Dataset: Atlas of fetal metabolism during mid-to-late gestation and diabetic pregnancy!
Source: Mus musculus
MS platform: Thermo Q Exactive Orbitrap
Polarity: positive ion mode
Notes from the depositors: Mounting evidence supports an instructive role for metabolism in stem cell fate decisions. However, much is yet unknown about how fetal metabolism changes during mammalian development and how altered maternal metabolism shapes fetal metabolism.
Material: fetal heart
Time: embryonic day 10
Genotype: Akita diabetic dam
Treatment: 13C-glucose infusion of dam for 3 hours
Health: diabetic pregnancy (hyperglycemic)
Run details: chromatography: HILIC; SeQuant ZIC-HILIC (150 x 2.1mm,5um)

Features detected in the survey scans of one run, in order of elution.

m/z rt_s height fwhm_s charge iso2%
880.6798 1165 7.2e3 21 - -
818.6802 1165 5.2e3 14 - -
198.9227 1169 2.1e4 58 - -
488.7604 1169 7.0e3 18 - -
444.7704 1169 6.0e3 22 - -
250.0081 1169 5.1e3 21 - -
288.0062 1172 3.3e4 59 - -
444.7952 1172 2.6e4 29 - -
232.0401 1172 2.6e4 62 - -
628.7336 1172 2.0e4 25 - -
712.7155 1172 1.5e4 32 - -
466.7775 1172 1.0e4 25 - -
550.7592 1172 9.1e3 32 - -
446.7937 1172 8.8e3 29 - -
812.6716 1172 8.6e3 22 - -
630.7318 1172 8.0e3 22 - -
750.6705 1172 6.7e3 22 - -
482.7518 1172 6.7e3 14 - -
614.7583 1172 5.9e3 28 - -
250.0371 1172 5.8e3 29 - -
834.6525 1172 5.7e3 14 - -
774.7162 1172 5.2e3 22 - -
290.2683 1172 5.0e3 125 - -
277.0944 1176 4.1e4 69 1 -
382.7954 1176 2.5e4 29 - -
606.7520 1176 2.3e4 29 - -
212.1360 1176 1.5e4 28 - -
300.8110 1176 1.5e4 25 - -
338.8313 1176 1.5e4 22 - -
232.8415 1176 1.4e4 25 - -
506.7959 1176 1.4e4 29 - -
404.7771 1176 1.2e4 29 - -
422.8135 1176 1.1e4 25 - -
544.7515 1176 1.1e4 22 - -
728.6899 1176 1.1e4 18 - -
376.7869 1176 9.1e3 14 - -
522.7703 1176 8.8e3 18 - -
278.8293 1176 7.2e3 18 - -
566.7327 1176 7.1e3 14 - -
384.7931 1176 7.0e3 22 - -
351.1308 1176 6.3e3 39 - -
238.8748 1176 5.9e3 22 - -
462.7671 1176 5.9e3 14 - -
706.7065 1176 5.3e3 14 - -
298.8129 1179 5.1e4 25 - -
360.8131 1179 3.5e4 25 - -
276.8312 1179 2.4e4 25 - -
338.8053 1179 1.7e4 32 - -
460.7693 1179 1.4e4 22 - -
644.7075 1179 1.4e4 22 - -
622.7256 1179 1.1e4 18 - -
362.8109 1179 1.0e4 25 - -
398.7696 1179 1.0e4 18 - -
314.7869 1179 9.2e3 14 - -
608.7499 1179 8.6e3 25 - -
690.7329 1179 8.2e3 18 - -
218.1023 1179 6.3e3 39 - -
116.1072 1179 4.9e3 61 - -
212.1179 1183 1.1e4 22 - -
274.8581 1183 7.5e3 25 - -
356.8050 1183 5.9e3 18 - -
254.8649 1183 5.5e3 14 - -
238.8908 1186 1.8e4 36 - -
218.8911 1186 1.2e4 28 - -
172.9193 1186 1.2e4 28 - -
340.8302 1186 1.1e4 39 - -
137.9802 1186 1.0e4 60 - -
174.8959 1186 9.5e3 32 - -
194.8768 1186 8.9e3 32 - -
320.8362 1186 8.9e3 28 - -
316.8148 1186 7.6e3 21 - -
250.8432 1186 7.5e3 18 - -
422.7766 1186 7.4e3 25 - -
152.9201 1186 7.1e3 28 - -
274.8255 1186 6.8e3 21 - -
212.9116 1186 5.5e3 21 - -
118.1008 1186 5.4e3 61 - -
371.9888 1186 5.2e3 25 - -
216.1595 1186 4.9e3 71 - -
209.0688 1190 3.5e4 64 - -
196.8779 1190 2.2e4 32 - -
212.0739 1190 1.6e4 68 - -
300.8410 1190 1.5e4 29 - -
258.8839 1190 1.4e4 36 - -
212.1148 1190 1.3e4 32 - -
258.8521 1190 1.2e4 32 - -
153.9577 1190 9.0e3 60 - -
304.8624 1190 9.0e3 21 - -
344.8546 1190 9.0e3 32 - -
218.8594 1190 7.8e3 25 - -
360.8282 1190 7.7e3 18 - -
212.8520 1190 6.4e3 18 - -
282.8801 1190 5.8e3 14 - -
279.1010 1190 5.0e3 43 - -
234.8697 1193 1.6e4 36 - -
142.0265 1193 1.2e4 53 - -
406.8022 1193 1.0e4 36 - -
516.8430 1193 8.8e3 28 - -
312.0252 1193 8.1e3 36 - -
236.8706 1193 7.5e3 18 - -
